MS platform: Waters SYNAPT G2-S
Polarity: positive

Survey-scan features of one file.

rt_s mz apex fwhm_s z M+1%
1204 640.5893 7.3e2 37 1 56
1204 561.3668 4.9e2 37 - -
1204 782.7182 4.2e2 37 - -
1208 640.5807 6.3e2 87 1 66
1208 401.2651 6.0e2 103 - -
1208 246.1249 5.1e2 58 - -
1213 689.2015 1.1e3 46 - -
1213 452.6069 7.5e2 210 - -
1213 283.0493 6.4e2 66 - -
1213 213.8472 6.4e2 153 - -
1213 144.1031 6.2e2 17 - -
1213 238.1828 6.2e2 20 - -
1213 759.5738 5.9e2 32 - -
1213 843.6578 5.8e2 49 - -
1213 740.4594 5.7e2 90 - -
1213 212.1650 5.6e2 44 - -
1213 399.3578 5.5e2 49 - -
1213 186.1857 5.2e2 37 - -
1213 207.1854 5.2e2 41 - -
1213 640.5352 4.6e2 34 - -
1216 708.1286 1.1e3 70 - -
1216 600.4673 8.4e2 98 - -
1216 244.7872 8.2e2 115 - -
1216 685.4345 7.6e2 156 - -
1216 246.1808 5.9e2 37 - -
1216 687.4429 5.9e2 95 - -
1216 520.1351 4.9e2 29 - -
1216 621.4011 4.5e2 58 - -
1216 784.4924 3.5e2 54 - -
1220 762.2206 2.8e3 54 - -
1220 129.1025 9.4e2 37 - -
1220 761.3876 7.6e2 91 - -
1220 439.1889 5.4e2 42 - -
1220 737.4845 5.4e2 58 - -
1220 345.1691 3.9e2 29 - -
1225 277.1901 5.8e2 78 - -
1225 227.2008 5.3e2 79 - -
1228 817.6602 1.1e3 41 - -
1228 831.6784 1.0e3 82 - -
1228 223.2161 7.3e2 53 - -
1228 465.3453 6.1e2 58 - -
1228 824.7743 5.7e2 29 - -
1228 509.3580 5.5e2 83 - -
1228 733.5438 4.3e2 54 - -
1228 331.1491 4.1e2 34 - -
1228 270.2176 4.0e2 17 - -
1233 252.1728 8.5e2 78 - -
1233 307.2022 7.5e2 42 - -
1233 523.3009 7.1e2 94 - -
1233 382.2535 7.0e2 66 - -
1233 416.0362 6.7e2 34 - -
1233 280.1907 6.6e2 156 - -
1233 649.4196 6.5e2 41 - -
1233 689.1900 5.9e2 46 - -
1233 789.6292 5.7e2 29 - -
1233 379.1918 5.2e2 49 - -
1233 369.4242 5.1e2 42 - -
1233 431.3905 4.6e2 46 - -
1237 786.6061 8.6e2 37 - -
1237 347.3133 7.9e2 110 - -
1237 341.3507 7.3e2 49 - -
1237 439.2008 6.1e2 20 - -
1237 136.0620 5.8e2 202 - -
1237 792.6714 5.1e2 37 - -
1237 213.2403 4.4e2 36 - -
1237 790.5836 3.8e2 24 - -
1242 527.2415 6.2e2 54 - -
1242 437.2316 4.7e2 61 - -
1245 817.6520 8.9e2 41 - -
1245 533.3379 7.1e2 58 - -
1245 456.6006 5.7e2 66 - -
1245 318.2790 5.6e2 181 - -
1245 564.6056 5.3e2 66 - -
1245 335.3413 4.8e2 29 - -
1245 479.6213 4.4e2 34 - -
1245 454.2167 4.3e2 37 - -
1245 154.1227 4.3e2 44 - -
1245 481.2664 3.8e2 42 - -
1249 374.3418 1.0e3 256 - -
1249 664.4440 9.8e2 24 - -
1249 282.0537 8.2e2 46 - -
1249 706.4993 6.9e2 36 - -
1249 801.6172 5.9e2 61 - -
1249 561.3636 5.8e2 37 - -
1249 638.6100 4.5e2 29 - -
1249 808.7324 3.7e2 32 - -
1254 489.3179 1.0e3 83 - -
1254 705.1421 9.7e2 29 - -
1254 395.1691 7.2e2 49 - -
1254 549.4879 6.2e2 46 - -
1254 753.2290 5.9e2 61 - -
1254 405.2245 5.7e2 74 - -
1254 338.6875 5.6e2 112 - -
1254 212.2023 5.3e2 32 - -
1254 717.5121 5.1e2 70 - -
1254 816.6310 5.0e2 73 - -
1257 845.6864 1.0e3 29 - -
1257 761.5787 7.1e2 66 - -
1257 322.2150 6.8e2 61 - -
1257 342.0164 5.5e2 44 - -
